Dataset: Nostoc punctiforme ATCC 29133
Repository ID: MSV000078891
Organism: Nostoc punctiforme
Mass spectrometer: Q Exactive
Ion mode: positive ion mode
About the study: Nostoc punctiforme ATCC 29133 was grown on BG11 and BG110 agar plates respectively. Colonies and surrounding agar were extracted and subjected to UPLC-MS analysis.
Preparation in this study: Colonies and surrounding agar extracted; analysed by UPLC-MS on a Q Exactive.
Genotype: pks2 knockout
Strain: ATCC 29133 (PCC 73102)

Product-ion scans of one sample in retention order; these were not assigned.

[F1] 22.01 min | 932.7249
strong (>30%): 270.279 443.205 495.266 551.328 607.391
medium (5-30%): 186.185 270.315 271.282 423.378 479.438 487.232 531.257 552.331 608.397
weak (<5%): 92.041

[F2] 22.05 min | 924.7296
strong (>30%): 826.762 827.766 844.772 845.777
medium (5-30%): 89.060 133.086 341.266 385.293 423.377 429.319 433.339 443.204 465.373 487.233

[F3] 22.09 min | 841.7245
strong (>30%): 423.377
medium (5-30%): 69.046 369.297 424.380 479.440 480.441 487.233
weak (<5%): 71.050 73.066 317.288 443.206 461.433

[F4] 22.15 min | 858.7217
strong (>30%): 284.295 302.305 312.326 742.742
medium (5-30%): 60.045 184.074 266.284 285.298 294.316 303.308 312.362 330.337 369.297 385.277 423.377 575.284 724.732 743.747 760.754 761.757
weak (<5%): 81.071 95.086 97.102 109.102 313.330 399.178 725.738

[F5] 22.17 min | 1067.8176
strong (>30%): 423.377 479.439
medium (5-30%): 424.380 461.428 480.442 575.285
weak (<5%): 531.257

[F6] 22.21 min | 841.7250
strong (>30%): 423.377
medium (5-30%): 69.046 424.379 479.439 480.441 487.232

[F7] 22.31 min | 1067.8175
strong (>30%): 423.376 479.439
medium (5-30%): 424.379 461.429 480.442

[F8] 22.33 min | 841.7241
strong (>30%): 423.376
medium (5-30%): 69.046 184.074 355.154 369.298 424.379 443.203 479.439 480.441 487.234

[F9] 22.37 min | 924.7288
strong (>30%): 826.763 827.766 844.773 845.779
medium (5-30%): 89.060 341.269 385.292 423.377 424.379 429.319 433.338 465.373 467.205 487.232 637.391
weak (<5%): 133.086 430.324 434.344 466.375 531.256

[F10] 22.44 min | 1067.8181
strong (>30%): 423.376 479.439
medium (5-30%): 89.060 133.086 424.378 461.429 480.443 531.257 575.284 576.287 577.287

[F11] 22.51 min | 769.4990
strong (>30%): 195.003 312.363
medium (5-30%): 72.082 225.160 241.155 575.504 579.526
weak (<5%): 576.506 597.486

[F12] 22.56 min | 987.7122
strong (>30%): 325.271 423.377 424.380 429.319 531.258 685.435
medium (5-30%): 69.046 92.041 326.275 326.378 385.293 425.379 430.322 467.207 479.439 480.441 487.229 497.359 532.261 686.436 783.652 784.654 863.611
weak (<5%): 864.607

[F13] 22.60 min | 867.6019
strong (>30%): 202.962 220.973 867.601
medium (5-30%): 92.041 312.362 313.367 333.098 407.338 423.379 443.207 467.208 517.373
weak (<5%): 69.046 89.060 315.090 376.319 409.309 444.209 468.209

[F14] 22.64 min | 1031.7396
strong (>30%): 369.297
medium (5-30%): 370.300 423.376 424.378 473.345 474.348 531.259 575.285
weak (<5%): 827.673

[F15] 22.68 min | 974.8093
strong (>30%): 312.362
medium (5-30%): 313.366 467.205 531.258
weak (<5%): 423.376

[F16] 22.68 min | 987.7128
strong (>30%): 325.271 423.377 429.319 531.258 685.436
medium (5-30%): 69.046 326.275 326.378 385.291 424.380 430.325 467.208 479.440 480.443 487.232 532.261 686.441 783.648 784.652 863.609
weak (<5%): 461.428 497.361 864.609

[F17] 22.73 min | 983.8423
strong (>30%): 423.377 479.440
medium (5-30%): 69.046 259.169 424.379 455.349 480.442 531.260
weak (<5%): 429.320 461.429 467.206 487.232

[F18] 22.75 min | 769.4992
strong (>30%): 195.003 467.205
medium (5-30%): 72.082 225.161 241.155 312.362 468.210 575.504 579.527
weak (<5%): 115.076 355.080 597.486

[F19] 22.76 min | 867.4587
strong (>30%): 202.962 220.973 333.098
medium (5-30%): 195.102 312.363 313.365 315.088 407.337 443.205 445.222 467.204 477.424
weak (<5%): 369.297 413.325 423.375

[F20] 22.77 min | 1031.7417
strong (>30%): 369.298
medium (5-30%): 370.302 423.376 424.380 473.345
weak (<5%): 474.349

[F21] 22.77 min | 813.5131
strong (>30%): 369.297 467.205
medium (5-30%): 184.074 195.003 355.080 370.301 468.209 641.515
weak (<5%): 531.255 642.522

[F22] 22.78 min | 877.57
strong (>30%): 415.175 471.238 527.301 531.258
medium (5-30%): 89.060 214.253 219.174 259.169 260.173 369.297 413.324 414.327 487.233 532.262 563.228 581.240 583.362 619.291 675.353 731.416

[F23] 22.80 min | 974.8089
strong (>30%): 312.363
medium (5-30%): 313.366 467.205 531.258
weak (<5%): 423.378

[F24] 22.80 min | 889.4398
strong (>30%): 467.205
medium (5-30%): 312.362 355.080 423.376 468.208
weak (<5%): 184.074

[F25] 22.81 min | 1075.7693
strong (>30%): 413.324
medium (5-30%): 414.328 423.377 467.205 517.372

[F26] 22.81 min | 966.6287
strong (>30%): 259.169 575.284
medium (5-30%): 89.060 260.173 423.376 457.350 467.207 531.257 576.287 577.283
weak (<5%): 429.318 487.230

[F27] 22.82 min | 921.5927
strong (>30%): 413.324 531.258 575.284
medium (5-30%): 89.060 256.300 414.327 423.376 443.205 457.349 467.205 487.230 532.262 576.287
weak (<5%): 133.086 257.304 424.380 463.359

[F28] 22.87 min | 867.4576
strong (>30%): 202.962 220.973
medium (5-30%): 195.102 312.363 315.088 333.098 407.337 445.223 467.206
weak (<5%): 221.976 313.366 413.322

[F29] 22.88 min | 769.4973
strong (>30%): 195.003 467.205
medium (5-30%): 72.082 355.079 468.209 575.504 579.525
weak (<5%): 89.060 133.086 312.362 597.486

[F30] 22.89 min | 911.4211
strong (>30%): 467.205
medium (5-30%): 355.079 423.378 468.209

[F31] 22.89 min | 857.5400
strong (>30%): 284.295 413.324
medium (5-30%): 60.045 266.285 302.306 312.327 414.327 467.204 742.744 760.754
weak (<5%): 330.336 369.297 399.176

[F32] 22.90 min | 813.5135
strong (>30%): 369.298 467.205
medium (5-30%): 184.073 355.081 370.301 468.209
weak (<5%): 195.003 641.515

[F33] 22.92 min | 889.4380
strong (>30%): 467.205
medium (5-30%): 312.362 355.080 468.209

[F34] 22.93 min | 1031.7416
strong (>30%): 369.298
medium (5-30%): 370.301 423.376 467.206 473.345
weak (<5%): 424.380 531.259

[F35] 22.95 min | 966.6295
strong (>30%): 259.169
medium (5-30%): 89.060 260.173 429.319 457.350 467.206 575.284 576.286
weak (<5%): 423.376 531.257

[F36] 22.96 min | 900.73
strong (>30%): 73.066
medium (5-30%): 145.122 202.962 220.973 237.196 333.098 423.376 445.222 457.350 467.205
weak (<5%): 198.991 443.205

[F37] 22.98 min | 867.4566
strong (>30%): 202.962 220.973 333.098
medium (5-30%): 221.976 315.087 445.223

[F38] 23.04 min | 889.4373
strong (>30%): 467.205
medium (5-30%): 355.080 468.209

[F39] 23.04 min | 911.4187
strong (>30%): 467.205
medium (5-30%): 355.080 468.209

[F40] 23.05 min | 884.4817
strong (>30%): 202.962 220.973 333.098
medium (5-30%): 73.066 223.181 315.088 334.101 445.224 463.360 467.206

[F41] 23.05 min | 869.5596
strong (>30%): 202.962 220.973 869.559
medium (5-30%): 203.966 204.957 221.976 222.968 315.087 333.098 334.101 335.095 423.377 467.206
weak (<5%): 235.131 446.226

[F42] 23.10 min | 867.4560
strong (>30%): 202.962 220.973 333.098
medium (5-30%): 315.087 445.223
weak (<5%): 221.976

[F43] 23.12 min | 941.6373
strong (>30%): 941.638
medium (5-30%): 467.205 468.208
weak (<5%): 89.060 92.049 184.074 195.003 355.083 423.378 424.379 462.431 469.205 483.181 519.270 713.756

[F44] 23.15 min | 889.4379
strong (>30%): 467.205
medium (5-30%): 355.080 468.208

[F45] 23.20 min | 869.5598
strong (>30%): 202.962 220.973 869.560
medium (5-30%): 203.965 204.957 221.975 222.968 333.098 334.101 467.203
weak (<5%): 315.087 335.098

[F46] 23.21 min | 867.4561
strong (>30%): 202.962 220.973
medium (5-30%): 315.087 333.098 445.223

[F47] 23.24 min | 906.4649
strong (>30%): 467.205 483.179
medium (5-30%): 242.284 256.300 355.080 468.208 484.183
weak (<5%): 485.179

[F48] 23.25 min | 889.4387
strong (>30%): 467.205
medium (5-30%): 355.080 468.209

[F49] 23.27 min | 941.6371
strong (>30%): 941.639
medium (5-30%): 467.206
weak (<5%): 69.045 92.041 184.074 195.003 198.991 256.300 279.095 313.275 325.275 355.082 423.378 424.381 461.429 462.431 468.207 469.208 483.180 519.271 861.805

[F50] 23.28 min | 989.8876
strong (>30%): 256.300 312.363
medium (5-30%): 172.206 257.303 284.331 313.366 326.379 467.206

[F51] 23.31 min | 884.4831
strong (>30%): 202.962 220.973 333.098
medium (5-30%): 73.066 315.087 334.101 445.223 467.206
weak (<5%): 221.975
